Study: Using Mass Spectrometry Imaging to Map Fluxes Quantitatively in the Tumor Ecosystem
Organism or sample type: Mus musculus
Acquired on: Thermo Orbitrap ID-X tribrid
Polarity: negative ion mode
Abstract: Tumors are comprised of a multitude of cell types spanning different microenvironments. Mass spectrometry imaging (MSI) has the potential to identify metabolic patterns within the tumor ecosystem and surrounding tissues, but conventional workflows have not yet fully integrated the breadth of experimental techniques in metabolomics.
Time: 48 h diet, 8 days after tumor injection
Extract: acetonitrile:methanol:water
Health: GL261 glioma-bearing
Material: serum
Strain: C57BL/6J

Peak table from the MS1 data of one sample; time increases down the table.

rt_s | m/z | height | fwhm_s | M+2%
124 | 196.029 | 5.8e3 | 12 | -
124 | 221.013 | 5.5e3 | 14 | -
124 | 199.041 | 5.4e3 | 14 | -
124 | 176.929 | 4.6e3 | 69 | -
124 | 451.330 | 4.1e3 | 113 | -
124 | 311.297 | 3.2e3 | 88 | -
124 | 197.032 | 3.1e3 | 12 | -
124 | 127.040 | 2.9e3 | 12 | -
124 | 180.968 | 2.8e3 | 16 | -
126 | 186.046 | 2.6e4 | 26 | -
126 | 272.983 | 2.2e4 | 18 | -
126 | 87.009 | 2.0e4 | 10 | -
126 | 227.035 | 1.7e4 | 22 | -
126 | 274.986 | 1.2e4 | 22 | -
126 | 199.039 | 1.2e4 | 12 | -
126 | 225.026 | 1.1e4 | 16 | -
126 | 118.032 | 1.1e4 | 12 | -
126 | 91.980 | 9.1e3 | 16 | -
126 | 88.998 | 7.7e3 | 12 | -
126 | 227.068 | 7.7e3 | 10 | -
126 | 263.026 | 6.0e3 | 10 | -
126 | 292.996 | 5.7e3 | 18 | -
126 | 295.968 | 4.9e3 | 18 | -
126 | 192.999 | 4.8e3 | 14 | -
126 | 214.019 | 3.9e3 | 18 | -
126 | 287.990 | 3.0e3 | 20 | -
128 | 288.987 | 1.7e4 | 20 | -
128 | 226.029 | 1.2e4 | 14 | -
128 | 290.993 | 9.0e3 | 18 | -
128 | 115.021 | 6.9e3 | 16 | -
128 | 289.990 | 6.4e3 | 18 | -
128 | 198.035 | 3.2e3 | 16 | -
128 | 74.024 | 2.8e3 | 12 | -
130 | 191.062 | 8.1e4 | 20 | -
130 | 227.033 | 5.2e4 | 12 | -
130 | 188.052 | 3.4e4 | 20 | -
130 | 187.049 | 3.0e4 | 18 | -
130 | 188.054 | 2.3e4 | 16 | -
130 | 271.979 | 2.0e4 | 18 | -
130 | 224.025 | 2.0e4 | 16 | -
130 | 186.048 | 1.9e4 | 20 | -
130 | 118.031 | 1.6e4 | 26 | -
130 | 92.298 | 1.3e4 | 16 | -
130 | 291.001 | 1.3e4 | 20 | -
130 | 275.985 | 1.1e4 | 16 | -
130 | 223.019 | 1.1e4 | 16 | -
130 | 91.772 | 1.0e4 | 14 | -
130 | 455.938 | 9.9e3 | 14 | -
130 | 288.989 | 9.6e3 | 20 | -
130 | 91.772 | 9.2e3 | 6 | -
130 | 271.987 | 7.7e3 | 18 | -
130 | 117.028 | 7.0e3 | 12 | -
130 | 272.973 | 6.8e3 | 10 | -
130 | 89.276 | 5.9e3 | 14 | -
130 | 305.010 | 5.0e3 | 16 | -
130 | 222.016 | 4.9e3 | 18 | -
130 | 292.999 | 4.9e3 | 14 | -
130 | 293.994 | 4.8e3 | 16 | -
130 | 481.353 | 4.4e3 | 50 | -
130 | 160.063 | 4.2e3 | 10 | -
130 | 848.595 | 4.1e3 | 19 | -
130 | 243.137 | 4.1e3 | 23 | -
130 | 119.050 | 4.1e3 | 20 | -
130 | 473.948 | 4.0e3 | 12 | -
132 | 272.990 | 2.4e4 | 22 | -
132 | 135.045 | 2.0e4 | 10 | -
132 | 119.036 | 1.4e4 | 23 | -
132 | 355.017 | 1.1e4 | 10 | -
132 | 163.040 | 9.8e3 | 22 | -
132 | 173.425 | 9.4e3 | 20 | -
132 | 160.062 | 8.3e3 | 14 | -
132 | 89.020 | 7.0e3 | 20 | -
132 | 275.983 | 6.6e3 | 24 | -
132 | 117.034 | 5.7e3 | 20 | -
132 | 282.079 | 5.4e3 | 10 | -
132 | 91.983 | 4.8e3 | 20 | -
132 | 263.023 | 4.3e3 | 16 | -
132 | 452.929 | 2.9e3 | 20 | -
134 | 270.976 | 4.5e4 | 20 | -
134 | 220.063 | 1.9e4 | 8 | -
134 | 135.047 | 1.3e4 | 10 | -
134 | 92.067 | 1.1e4 | 12 | -
134 | 351.964 | 1.1e4 | 24 | -
134 | 163.042 | 8.0e3 | 18 | -
134 | 269.982 | 5.6e3 | 16 | -
134 | 447.952 | 5.3e3 | 27 | -
134 | 348.953 | 4.8e3 | 18 | -
134 | 274.881 | 3.2e3 | 32 | -
136 | 192.068 | 4.2e4 | 14 | -
136 | 204.070 | 1.6e4 | 10 | -
138 | 119.035 | 1.4e5 | 8 | -
138 | 73.030 | 2.0e4 | 8 | -
138 | 258.921 | 1.2e4 | 70 | -
138 | 146.926 | 7.0e3 | 10 | -
138 | 300.986 | 3.0e3 | 8 | -
141 | 90.019 | 3.9e4 | 23 | -
141 | 94.982 | 2.9e4 | 8 | -
141 | 249.007 | 8.5e3 | 13 | -
141 | 137.968 | 7.2e3 | 49 | -
141 | 395.870 | 6.5e3 | 49 | -
141 | 241.103 | 5.7e3 | 15 | -
141 | 243.134 | 4.0e3 | 8 | -
141 | 255.088 | 3.9e3 | 16 | -
141 | 170.997 | 3.9e3 | 28 | -
141 | 294.889 | 3.6e3 | 38 | -
141 | 96.960 | 3.5e3 | 8 | -
141 | 79.957 | 3.4e3 | 17 | -
141 | 208.934 | 3.3e3 | 47 | -
141 | 366.035 | 3.1e3 | 20 | -
141 | 257.925 | 3.0e3 | 64 | -
141 | 578.819 | 2.8e3 | 62 | -
141 | 234.922 | 2.7e3 | 35 | -
143 | 112.985 | 1.3e5 | 6 | -
143 | 232.925 | 3.3e4 | 30 | -
143 | 235.954 | 2.1e4 | 45 | -
143 | 152.002 | 2.0e4 | 13 | -
143 | 370.869 | 1.0e4 | 30 | -
143 | 311.902 | 4.0e3 | 45 | -
143 | 570.832 | 3.9e3 | 34 | -
143 | 207.139 | 2.7e3 | 47 | -
145 | 396.866 | 2.7e4 | 49 | 14
145 | 85.030 | 2.0e4 | 13 | -
145 | 310.905 | 1.7e4 | 23 | -
145 | 152.003 | 9.8e3 | 13 | -
145 | 249.010 | 6.8e3 | 11 | -
145 | 135.968 | 6.5e3 | 13 | -
145 | 297.156 | 6.1e3 | 59 | -
145 | 358.881 | 4.6e3 | 28 | -
145 | 195.906 | 4.4e3 | 65 | -
145 | 350.861 | 3.8e3 | 28 | -
145 | 78.967 | 3.6e3 | 32 | -
145 | 159.068 | 3.4e3 | 19 | -
145 | 241.105 | 3.3e3 | 13 | -
145 | 240.099 | 3.0e3 | 13 | -
145 | 243.135 | 2.7e3 | 30 | -
145 | 112.956 | 2.7e3 | 32 | -
147 | 171.140 | 2.9e4 | 13 | -
147 | 199.172 | 2.2e4 | 80 | -
147 | 310.902 | 1.9e4 | 30 | -
147 | 235.956 | 1.1e4 | 51 | -
147 | 272.883 | 1.0e4 | 36 | -
147 | 473.847 | 9.4e3 | 53 | -
147 | 313.931 | 6.5e3 | 28 | -
147 | 338.896 | 6.0e3 | 61 | -
147 | 293.891 | 5.9e3 | 36 | -
147 | 115.041 | 5.7e3 | 49 | -
147 | 294.182 | 4.9e3 | 21 | -
147 | 366.036 | 3.9e3 | 38 | -
147 | 332.885 | 3.8e3 | 30 | -
147 | 499.151 | 3.2e3 | 49 | -
147 | 553.822 | 2.8e3 | 23 | -
149 | 474.844 | 4.9e4 | 49 | 16
149 | 292.892 | 3.0e4 | 32 | -
149 | 414.877 | 2.8e4 | 49 | 18
149 | 194.908 | 2.2e4 | 49 | -
149 | 95.952 | 1.6e4 | 51 | -
149 | 276.934 | 1.1e4 | 53 | -
149 | 156.015 | 1.0e4 | 11 | -
149 | 194.942 | 8.6e3 | 53 | -
149 | 272.886 | 7.7e3 | 45 | -
149 | 258.924 | 6.2e3 | 76 | -
149 | 255.089 | 5.5e3 | 17 | -
149 | 198.956 | 4.7e3 | 64 | -
149 | 233.924 | 4.7e3 | 32 | -
149 | 534.811 | 4.2e3 | 83 | -
149 | 298.160 | 4.1e3 | 23 | -
149 | 98.956 | 3.9e3 | 19 | -
149 | 496.826 | 3.8e3 | 36 | -
149 | 118.042 | 3.7e3 | 23 | -
149 | 269.213 | 3.7e3 | 84 | -
149 | 236.097 | 3.7e3 | 74 | -
149 | 154.951 | 3.6e3 | 23 | -
149 | 303.234 | 3.4e3 | 70 | -
149 | 849.599 | 3.1e3 | 45 | -
149 | 176.931 | 3.1e3 | 49 | -
149 | 517.855 | 3.0e3 | 64 | -
149 | 467.143 | 3.0e3 | 19 | -
149 | 163.078 | 2.8e3 | 15 | -
151 | 193.062 | 4.4e4 | 9 | -
151 | 190.054 | 1.8e4 | 11 | -
151 | 194.940 | 1.2e4 | 49 | -
151 | 155.947 | 8.4e3 | 51 | -
151 | 130.932 | 7.8e3 | 42 | -
151 | 116.036 | 7.5e3 | 21 | -
151 | 192.061 | 6.3e3 | 13 | -
151 | 96.985 | 5.7e3 | 34 | -
151 | 99.926 | 4.4e3 | 25 | -
151 | 313.934 | 4.0e3 | 34 | -
151 | 275.936 | 3.3e3 | 47 | -
151 | 158.119 | 3.3e3 | 13 | -
151 | 332.887 | 3.2e3 | 13 | -
151 | 195.908 | 3.2e3 | 43 | -
151 | 514.837 | 3.2e3 | 47 | -
151 | 170.999 | 3.1e3 | 17 | -
151 | 485.135 | 2.8e3 | 40 | -
151 | 111.000 | 2.8e3 | 15 | -
153 | 157.018 | 2.4e4 | 9 | -
153 | 123.902 | 1.6e4 | 41 | -
153 | 146.910 | 1.1e4 | 87 | -
153 | 173.957 | 9.3e3 | 47 | -
